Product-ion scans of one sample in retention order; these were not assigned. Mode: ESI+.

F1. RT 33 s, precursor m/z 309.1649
mz,intensity
110.069,9
123.043,13
129.027,14
147.048,9
151.039,9
163.039,9
181.049,100
182.048,10
214.068,13
225.076,89
226.086,11
231.066,42
242.059,12
260.065,14
263.070,11
274.039,9
275.091,89
276.093,23

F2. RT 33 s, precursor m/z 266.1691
mz,intensity
112.111,17
113.114,5
122.070,6
123.043,100
123.079,6
124.047,7
130.085,4
136.062,28
137.037,5
137.054,6
144.048,5
145.030,5
150.076,4
152.055,4
163.041,6
165.054,9
222.113,37
223.117,8

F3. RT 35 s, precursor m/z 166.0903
mz,intensity
93.068,19
102.049,6
103.054,100
107.050,6
118.067,8
120.079,51
121.084,10
133.054,5

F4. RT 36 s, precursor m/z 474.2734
mz,intensity
123.044,11
165.054,16
213.174,4
221.129,3
222.114,100
223.113,8
236.129,6
254.161,3
456.244,4

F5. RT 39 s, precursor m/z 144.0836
mz,intensity
90.968,7
91.053,40
92.053,11
103.051,18
115.052,70
116.058,30
117.058,100
118.060,18
126.043,6
127.054,20
128.049,17
129.056,16
141.057,6
142.063,33

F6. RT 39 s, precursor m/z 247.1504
mz,intensity
117.072,4
118.064,55
119.058,4
132.082,4
137.059,5
142.060,13
143.073,17
144.080,44
145.086,6
146.059,100
147.042,5
147.063,22
155.059,5
170.059,28
184.073,4
188.071,31
189.073,6
215.089,4

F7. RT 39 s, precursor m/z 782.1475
mz,intensity
143.072,2
144.080,100
145.083,10
161.107,8
621.951,2
622.029,17
623.028,3

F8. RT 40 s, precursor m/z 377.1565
mz,intensity
113.006,4
115.955,4
133.966,7
172.086,30
173.091,5
198.066,4
200.083,7
216.075,20
241.005,4
243.040,5
243.089,100
244.092,15
258.034,5
261.131,4
335.168,8
337.191,4
355.198,7
373.967,5

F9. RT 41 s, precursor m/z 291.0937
mz,intensity
95.044,4
115.036,4
119.051,9
123.043,43
133.068,8
137.023,7
139.038,100
140.043,12
143.046,12
147.043,25
160.074,4
161.059,25
163.071,5
177.060,8
179.068,10
189.056,8
201.053,5
207.065,16

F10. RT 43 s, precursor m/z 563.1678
mz,intensity
107.047,55
119.048,32
123.044,24
139.039,59
147.044,100
151.040,27
167.032,24
179.034,23
189.055,29
231.065,40
243.066,18
255.065,46
273.073,50
275.056,31
285.074,35
287.054,83
291.088,26
409.090,18

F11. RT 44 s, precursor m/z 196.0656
mz,intensity
107.048,22
108.044,100
109.044,12
110.069,14
123.050,8
134.023,5
135.042,18
136.037,86
137.042,11
138.066,38
139.067,7
150.056,11
178.050,30
179.053,9

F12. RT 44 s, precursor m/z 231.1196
mz,intensity
130.063,16
142.067,12
143.071,64
144.079,17
146.061,12
154.065,11
156.079,14
157.086,9
158.096,100
159.100,21
167.065,6
168.080,51
169.082,6
186.106,6
203.940,6
204.943,9
213.097,7
215.094,6

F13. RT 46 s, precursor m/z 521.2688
mz,intensity
177.059,100
185.068,34

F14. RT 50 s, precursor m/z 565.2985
mz,intensity
107.046,23
119.047,47
123.044,23
139.039,34
147.044,100
151.044,21
165.056,24
167.035,36
179.032,30
189.053,32
231.065,27
245.085,27
267.063,22
273.071,32
275.057,43
287.054,59
291.088,22
409.094,32

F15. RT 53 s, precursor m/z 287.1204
mz,intensity
105.032,25
119.051,11
145.078,11
150.087,17
158.082,10
159.092,10
168.101,100
172.086,64
173.105,38
198.067,18
198.101,14
199.105,10
200.082,20
216.076,58
216.109,13
243.088,57
244.096,21
272.131,11

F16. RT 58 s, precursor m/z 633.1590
mz,intensity
203.029,6
219.024,7
237.028,5
303.052,31
304.054,5
324.021,8
325.033,20
331.102,100
332.103,13
334.070,7
377.017,14
395.034,14
419.027,6
487.084,7
503.022,5
521.062,5
622.033,46
623.027,9

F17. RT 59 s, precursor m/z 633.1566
mz,intensity
185.010,5
203.021,7
219.019,10
237.027,4
303.049,27
304.058,9
324.025,16
325.030,13
326.037,5
331.101,100
332.104,9
359.004,5
377.016,14
395.031,17
419.029,5
487.084,7
503.042,5
622.028,27

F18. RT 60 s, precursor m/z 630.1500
mz,intensity
85.030,10
158.996,11
177.010,12
185.017,10
219.022,16
237.030,13
303.048,88
304.056,18
305.049,11
324.027,20
325.031,18
331.099,100
377.018,18
395.028,28
401.022,8
419.032,11
485.032,11
503.049,25

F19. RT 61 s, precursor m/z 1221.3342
mz,intensity
145.049,3
303.051,100
304.053,16
305.055,3
465.108,15
466.109,5
519.007,2
611.152,3
634.160,3
926.003,2

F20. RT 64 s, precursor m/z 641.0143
mz,intensity
168.000,6
219.148,7
222.113,11
233.009,7
393.965,8
455.981,9
518.014,9
522.005,7
538.024,6
562.006,7
582.022,11
601.921,5
602.023,100
603.027,10
604.036,7
617.962,6
637.977,16
639.338,6

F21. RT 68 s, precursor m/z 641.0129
mz,intensity
150.091,10
219.149,24
222.113,43
223.117,9
237.168,13
291.173,12
293.188,28
440.253,14
455.988,10
518.004,16
540.018,11
562.005,9
582.014,13
602.025,100
603.031,24
617.970,10
637.973,9
639.338,40

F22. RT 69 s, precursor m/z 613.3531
mz,intensity
213.153,19
303.047,100
304.055,18
442.096,20
481.110,19
558.026,18

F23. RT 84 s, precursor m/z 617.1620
mz,intensity
86.098,13
287.052,13
290.934,15
309.033,27
331.102,100
332.079,14
332.113,24
333.115,14
339.210,23
393.965,25
413.980,16
455.994,34
457.993,13
475.997,13
477.994,43
540.011,98
558.015,43
602.024,14

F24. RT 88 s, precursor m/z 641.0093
mz,intensity
163.032,5
167.001,4
186.970,5
245.936,5
393.983,6
455.988,14
518.008,8
538.018,10
540.012,7
562.018,6
582.015,17
601.954,6
602.024,100
603.025,15
638.000,4

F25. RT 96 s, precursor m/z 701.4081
mz,intensity
115.962,20
141.102,23
181.048,31
189.012,20
329.104,19
581.986,19
602.049,27
622.017,21
644.003,100

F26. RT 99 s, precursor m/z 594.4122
mz,intensity
112.074,14
124.105,1
133.104,1
145.101,1
148.048,1
173.134,1
253.196,5
255.212,6
271.201,2
273.220,1
283.254,2
435.271,1
574.373,5
575.373,3
576.387,100
577.316,2
577.391,41
578.396,6

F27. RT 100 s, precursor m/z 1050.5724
mz,intensity
413.303,9
622.021,8
1032.416,8
1032.538,100
1033.542,59
1034.545,17

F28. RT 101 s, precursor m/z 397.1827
mz,intensity
115.956,6
117.070,5
118.063,21
130.063,11
133.970,17
144.079,10
146.096,6
151.979,12
162.091,5
164.070,13
182.050,8
190.085,100
191.087,10
221.110,5
247.941,5
339.225,7
351.172,69
352.176,12

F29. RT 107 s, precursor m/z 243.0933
mz,intensity
77.040,5
103.052,8
118.065,18
145.074,30
155.042,5
157.063,5
170.074,26
171.049,10
172.087,100
173.089,8
174.091,5
198.067,74
200.082,7
216.075,76
217.080,16
218.089,5
225.075,5
227.039,5

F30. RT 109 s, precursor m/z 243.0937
mz,intensity
103.055,4
104.055,2
116.049,4
128.046,2
130.063,8
143.060,4
145.076,19
157.063,10
170.071,31
171.075,4
172.086,100
173.091,11
198.065,67
199.068,10
200.081,14
216.077,80
217.080,14
225.077,3

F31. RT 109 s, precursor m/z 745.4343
mz,intensity
414.327,34
622.050,29
636.791,29
705.983,100

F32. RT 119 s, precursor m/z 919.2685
mz,intensity
97.028,3
145.033,6
162.035,2
167.034,16
177.054,49
178.059,4
207.061,2
245.082,7
273.071,3
291.086,24
303.050,100
304.055,20
309.089,3
416.039,2
465.094,5
900.491,3

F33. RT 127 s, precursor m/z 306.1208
mz,intensity
108.081,6
124.069,6
162.090,12
180.101,100
181.104,11
215.901,7
228.063,5
232.133,6
244.109,5
246.176,8

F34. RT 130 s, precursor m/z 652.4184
mz,intensity
121.063,9
147.116,6
165.089,7
178.124,10
196.132,12
255.210,42
256.213,7
435.272,24
545.341,25
546.352,8
574.372,26
575.369,14
592.385,100
593.384,47
594.382,12
622.028,11
634.389,19
635.395,7

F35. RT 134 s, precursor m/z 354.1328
mz,intensity
119.052,3
145.052,5
165.058,3
183.022,4
210.036,100
211.039,17
212.041,7
221.108,45
222.112,9
247.128,4
253.080,83
254.084,6
255.081,10
279.100,24
280.103,8
281.100,3
285.140,3

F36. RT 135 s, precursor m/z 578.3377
mz,intensity
87.044,5
109.099,9
119.086,7
130.090,6
133.062,6
147.115,7
152.029,6
161.132,26
215.089,7
217.105,8
255.212,100
256.214,18
273.204,7
386.124,5
435.275,23
560.396,41
561.396,14
576.387,23

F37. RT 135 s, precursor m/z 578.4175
mz,intensity
114.092,17
126.125,6
127.038,6
145.100,9
147.116,6
161.113,4
161.133,45
162.136,5
173.132,6
255.210,100
256.213,18
273.218,14
435.273,17
481.254,4
560.394,46
561.394,11
562.408,4
576.385,13

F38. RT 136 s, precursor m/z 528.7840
mz,intensity
109.030,18
126.127,21
127.035,16
140.105,15
145.102,17
147.113,15
161.131,57
180.101,13
255.207,46
256.217,14
273.226,24
416.306,13
416.351,100
417.359,26
457.212,31
479.137,36
519.770,16
520.259,16

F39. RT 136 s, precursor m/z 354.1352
mz,intensity
100.073,3
136.074,4
176.018,3
196.098,15
210.036,100
211.042,15
212.036,6
221.108,39
222.115,6
228.065,2
247.121,7
252.088,3
253.046,5
253.079,77
254.084,18
255.081,3
279.096,18
280.099,2

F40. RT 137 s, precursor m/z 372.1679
mz,intensity
136.990,6
148.049,54
148.086,20
155.002,5
176.082,100
177.085,14
204.974,9
220.106,5
229.927,7
232.104,8
247.935,14
270.976,7
275.961,5
294.934,6
309.951,6
352.171,5
353.953,9
370.173,8

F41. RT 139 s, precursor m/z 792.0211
mz,intensity
110.071,70
209.108,10
213.089,19
235.112,12
254.143,10
263.140,100
264.143,24
310.142,22
311.139,26
312.155,11
415.206,17
443.212,10
444.199,10
464.215,19
492.180,12
492.224,17
705.340,11
729.922,15

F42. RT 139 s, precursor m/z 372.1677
mz,intensity
123.991,2
133.077,4
148.050,54
148.087,14
149.046,3
156.998,2
176.081,100
177.085,8
229.923,2
237.106,2
245.936,2
247.933,4
255.204,2
270.973,2
285.154,2
309.948,2
331.957,2
355.954,3

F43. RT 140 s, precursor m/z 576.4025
mz,intensity
140.106,17
145.047,13
147.113,24
159.116,19
161.131,28
162.128,15
255.212,100
256.214,20
273.226,18
274.220,12
339.226,7
396.328,22
397.335,7
414.332,12
415.336,10
435.268,20
436.280,13
560.408,10

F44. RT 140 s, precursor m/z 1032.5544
mz,intensity
115.033,3
145.048,4
255.211,10
396.315,4
414.341,8
415.332,3
576.374,3
577.368,2
622.029,4
1029.466,2
1032.539,100

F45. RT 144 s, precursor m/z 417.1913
mz,intensity
107.048,56
108.050,4
130.063,26
131.070,2
144.081,4
146.059,16
147.065,2
159.093,2
170.056,2
188.070,100
189.072,17
234.092,21
235.093,4
236.104,2
248.104,4
294.112,37
295.116,6
311.139,2

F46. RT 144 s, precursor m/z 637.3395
mz,intensity
163.041,2
271.148,5
343.166,37
344.104,2
344.171,100
345.134,4
345.176,28
346.173,2
425.150,2
468.244,3
469.255,16
470.258,4
471.270,3
512.239,8
513.242,3
602.020,11
634.349,2
635.232,2

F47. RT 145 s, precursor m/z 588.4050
mz,intensity
89.055,7
134.094,40
136.110,38
140.107,12
147.118,8
161.132,21
178.064,10
253.190,8
255.209,46
256.212,8
257.217,9
306.111,41
393.966,7
396.169,9
475.981,8
558.021,24
570.375,100
571.379,41

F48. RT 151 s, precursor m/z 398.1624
mz,intensity
113.962,2
115.961,3
133.969,7
172.098,10
210.037,20
221.107,46
247.120,10
247.931,4
253.079,100
254.083,13
254.928,2
255.075,3
279.055,3
279.095,24
280.098,4
309.954,3
337.204,3
339.218,3

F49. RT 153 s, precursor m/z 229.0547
mz,intensity
103.053,3
115.055,5
127.052,4
128.061,35
129.068,14
131.048,13
139.053,17
145.065,3
155.057,9
157.064,100
158.067,16
168.055,7
173.058,4
183.044,6
184.051,14
185.059,30
186.063,5
200.050,4

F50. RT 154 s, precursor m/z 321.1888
mz,intensity
108.079,66
122.097,8
126.090,20
134.096,9
136.075,72
137.077,12
150.091,100
151.096,7
168.100,57
178.084,41
179.084,10
196.097,24
228.043,6
233.161,7
234.174,6
261.158,9
279.029,5
285.160,6

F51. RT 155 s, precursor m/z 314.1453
mz,intensity
91.051,9
93.068,6
99.101,3
103.051,9
117.033,22
118.036,3
119.049,4
121.064,60
122.067,4
145.028,73
146.030,10
149.058,15
177.016,3
177.054,100
178.057,12
194.080,7
204.065,3
229.047,4

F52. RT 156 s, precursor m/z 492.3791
mz,intensity
100.072,1
128.069,12
129.074,2
140.105,3
147.117,2
156.102,1
161.128,1
281.225,2
299.238,3
474.358,100
475.362,30
476.365,6

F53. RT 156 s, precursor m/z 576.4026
mz,intensity
121.099,16
133.098,15
145.048,14
157.101,47
161.130,14
175.114,16
185.131,17
225.164,18
251.179,26
253.194,79
254.195,20
271.208,21
272.211,15
414.339,16
433.272,20
558.377,100
559.402,25
560.359,14

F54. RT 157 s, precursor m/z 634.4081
mz,intensity
131.084,7
147.117,4
149.095,14
157.101,10
163.112,8
253.195,53
254.199,9
271.204,17
272.211,4
433.259,13
434.261,4
545.347,20
546.349,8
556.365,10
574.373,100
575.377,39
576.382,8
616.386,12

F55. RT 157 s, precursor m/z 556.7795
mz,intensity
121.098,11
131.084,20
145.051,11
147.113,14
149.095,41
157.101,21
163.111,37
253.194,50
254.200,11
271.206,15
412.323,29
456.199,34
456.701,21
479.141,15
518.252,17
526.755,100
527.259,42
527.759,22

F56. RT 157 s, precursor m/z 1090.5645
mz,intensity
115.038,7
127.039,6
145.050,15
149.094,5
163.061,9
253.193,16
254.200,5
271.204,12
295.103,7
325.114,6
365.283,17
383.294,7
412.318,6
472.337,5
574.369,6
1030.519,100
1031.520,47
1032.518,15

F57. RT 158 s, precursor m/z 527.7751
mz,intensity
109.100,11
126.127,12
133.099,15
145.049,17
157.100,36
159.116,13
253.195,51
396.325,12
414.336,82
415.339,29
456.201,40
456.704,25
461.742,20
462.244,12
479.139,25
518.758,100
519.257,56
519.759,28

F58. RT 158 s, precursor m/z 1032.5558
mz,intensity
115.039,8
145.047,14
163.060,15
253.196,21
271.207,12
295.102,12
325.112,9
396.326,57
397.329,16
414.337,100
415.340,31
416.340,5
576.389,40
577.397,12
870.492,6
900.497,9
1014.531,6

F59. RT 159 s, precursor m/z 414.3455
mz,intensity
114.092,9
121.100,9
126.127,12
133.101,12
145.102,10
147.116,15
157.101,33
159.116,22
171.117,9
175.111,15
197.132,7
211.149,7
253.195,100
254.198,21
271.206,65
272.209,11
396.326,95
397.330,33

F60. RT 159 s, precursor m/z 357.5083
mz,intensity
97.028,14
121.098,17
145.101,17
157.100,31
158.997,20
159.116,29
161.132,17
170.995,17
177.004,28
189.008,16
201.007,44
219.017,35
237.028,100
253.195,29
255.041,14
261.031,34
279.037,48
345.050,15

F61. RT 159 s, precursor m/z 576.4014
mz,intensity
109.100,7
114.090,12
121.100,6
124.111,7
126.127,11
133.100,9
145.101,7
147.116,13
157.101,30
159.116,11
171.116,6
253.195,100
254.198,20
271.206,24
396.326,6
558.378,88
559.382,31
560.385,7

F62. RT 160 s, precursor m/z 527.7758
mz,intensity
126.127,20
133.101,11
145.049,22
147.116,14
157.101,30
159.116,13
253.195,46
414.337,56
415.339,15
446.737,11
456.199,50
456.701,20
461.742,21
462.241,11
479.139,20
518.759,100
519.259,61
519.760,26

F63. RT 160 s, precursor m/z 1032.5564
mz,intensity
115.039,7
127.037,5
133.049,5
145.049,18
163.060,15
253.194,26
271.205,12
295.102,12
325.113,6
396.326,54
397.329,17
414.336,100
415.339,25
576.391,38
577.389,13
870.484,7
900.489,6
1014.517,6

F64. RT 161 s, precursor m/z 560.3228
mz,intensity
133.087,35
149.096,29
152.987,47
161.129,50
177.051,45
177.113,56
237.032,31
279.040,30
291.040,35
321.046,40
363.061,66
381.076,30
414.336,100
415.335,75
457.205,35
527.760,86
528.260,50
535.741,39

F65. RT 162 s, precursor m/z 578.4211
mz,intensity
114.089,5
126.125,5
147.115,7
157.100,6
159.115,4
161.131,12
253.194,21
254.199,4
255.211,35
256.214,7
271.206,3
273.219,5
435.273,8
558.380,10
559.381,4
560.394,19
561.396,7
576.388,100

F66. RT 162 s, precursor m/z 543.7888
mz,intensity
97.028,27
124.110,26
127.038,32
145.050,60
156.077,29
161.131,95
255.210,100
273.223,43
385.310,33
414.335,90
416.353,79
417.359,25
435.276,35
472.210,33
474.357,80
509.146,29
534.772,39
535.266,27

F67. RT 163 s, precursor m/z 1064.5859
mz,intensity
124.113,11
127.040,21
145.049,36
163.059,17
255.210,23
273.220,30
325.109,16
398.343,22
416.352,100
417.353,25
435.273,11
436.277,9
578.404,26
579.399,11
622.027,11
1032.506,16
1032.543,23
1034.563,16

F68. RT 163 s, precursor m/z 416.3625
mz,intensity
114.090,8
147.114,16
157.099,10
159.117,10
161.133,67
249.138,10
253.195,16
255.210,38
256.211,12
272.213,8
273.221,78
274.227,14
294.135,100
295.141,19
396.321,16
398.342,51
399.344,13
414.338,44

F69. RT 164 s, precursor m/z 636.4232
mz,intensity
131.084,4
149.095,13
161.132,9
163.111,6
255.211,48
256.214,10
273.222,8
435.275,31
436.278,8
547.363,18
548.368,6
558.379,8
559.374,3
576.390,100
577.393,37
578.396,7
618.401,11
619.401,4

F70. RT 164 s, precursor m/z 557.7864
mz,intensity
131.085,7
149.095,15
161.132,15
163.111,7
255.210,9
414.336,5
457.206,64
457.709,30
458.211,9
513.249,6
518.759,12
519.255,13
519.756,7
527.764,100
528.265,56
528.767,22
529.270,5
548.770,6

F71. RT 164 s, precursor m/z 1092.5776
mz,intensity
127.038,3
133.049,3
145.049,8
149.095,4
163.060,8
255.211,9
256.216,2
273.221,9
295.103,3
325.112,4
367.301,2
414.338,3
1003.509,4
1032.533,100
1033.537,50
1034.542,16
1035.546,3
1074.548,4

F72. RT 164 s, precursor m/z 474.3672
mz,intensity
131.085,6
145.102,4
147.115,5
149.095,19
161.132,31
162.132,9
163.112,10
255.212,31
256.214,6
273.221,100
274.225,21
385.310,26
386.315,6
396.326,16
397.324,5
414.336,87
415.341,27
456.347,12

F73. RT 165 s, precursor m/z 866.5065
mz,intensity
527.758,100
528.259,61
558.275,81
622.023,94

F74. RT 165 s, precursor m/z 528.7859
mz,intensity
124.112,7
126.127,8
145.048,13
161.132,34
255.210,23
416.352,56
417.356,16
447.743,7
457.206,99
457.707,42
458.210,13
462.752,19
463.250,9
479.137,16
519.766,100
520.266,79
520.765,30
521.268,9

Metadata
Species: Homo sapiens and Solanum lycopersicum mixture
Mass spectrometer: maXis
Serum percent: 20
Material: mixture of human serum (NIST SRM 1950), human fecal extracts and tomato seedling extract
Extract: 70/30 methanol/water, SPE Oasis HLB
Data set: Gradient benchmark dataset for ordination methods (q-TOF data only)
